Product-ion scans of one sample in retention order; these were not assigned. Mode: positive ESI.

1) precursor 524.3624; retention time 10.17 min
104.1063 235
124.9975 44
184.0704 999
185.0746 73
258.1028 54
341.2981 212
342.2997 57
506.3495 50
524.3607 152

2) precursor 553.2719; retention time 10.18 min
184.0706 24
273.1740 23
409.2309 23
416.2152 25
509.2410 56
525.2664 42
535.2587 34
551.2653 27
551.3472 285
553.2697 999

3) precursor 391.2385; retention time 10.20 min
135.1152 196
147.1157 111
149.1319 237
161.1294 192
175.1437 160
207.1357 99
318.1212 104
331.2206 152
357.2748 271
391.2376 999

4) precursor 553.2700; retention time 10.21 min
128.1062 35
195.1350 33
435.2193 32
453.2549 35
509.2476 105
525.2698 56
525.3457 34
526.2811 50
551.3425 334
553.2698 999

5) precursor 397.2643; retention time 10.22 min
121.0989 285
131.0855 202
135.1149 311
149.1289 190
151.1105 183
161.1273 244
189.1611 195
217.1986 181
359.2842 206
397.2646 999

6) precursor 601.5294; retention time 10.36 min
135.1153 208
139.1101 190
149.1306 232
153.1254 226
163.1458 198
247.2387 847
265.2498 999
266.2516 218
283.2605 857
284.2619 253

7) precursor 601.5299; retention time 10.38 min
135.1156 213
139.1103 167
149.1308 214
153.1256 185
163.1461 176
247.2388 753
265.2497 999
266.2518 211
283.2604 894
284.2619 217

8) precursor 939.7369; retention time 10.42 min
339.2140 242
340.2182 56
357.2255 355
358.2285 101
375.2362 176
639.4767 999
640.4797 411
641.4834 101

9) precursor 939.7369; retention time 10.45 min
339.2144 203
340.2178 52
357.2253 389
358.2288 70
375.2357 181
639.4772 999
640.4791 400
641.4821 99

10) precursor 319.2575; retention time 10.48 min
91.0531 137
95.0486 329
105.0698 153
109.0997 130
113.0588 999
131.0831 149
133.0990 174
145.1000 130
147.1149 137
163.1460 155

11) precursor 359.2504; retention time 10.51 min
109.1023 279
135.1133 317
163.1455 384
167.1417 291
247.2392 513
248.2473 279
339.2071 400
340.2097 343
357.2263 272
359.2460 999

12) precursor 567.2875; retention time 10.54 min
323.2488 8
449.2571 11
479.2356 8
494.2557 12
508.2762 33
509.2752 10
510.2750 11
537.2297 8
552.2653 12
567.2880 999

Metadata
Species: Homo sapiens
Mass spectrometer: maXis
Study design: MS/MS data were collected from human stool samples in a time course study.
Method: maXis instrument, MS/MS
Material: stool
Title: Human Stool Study from Human Stool
Keywords: Human, Time Course, Stool
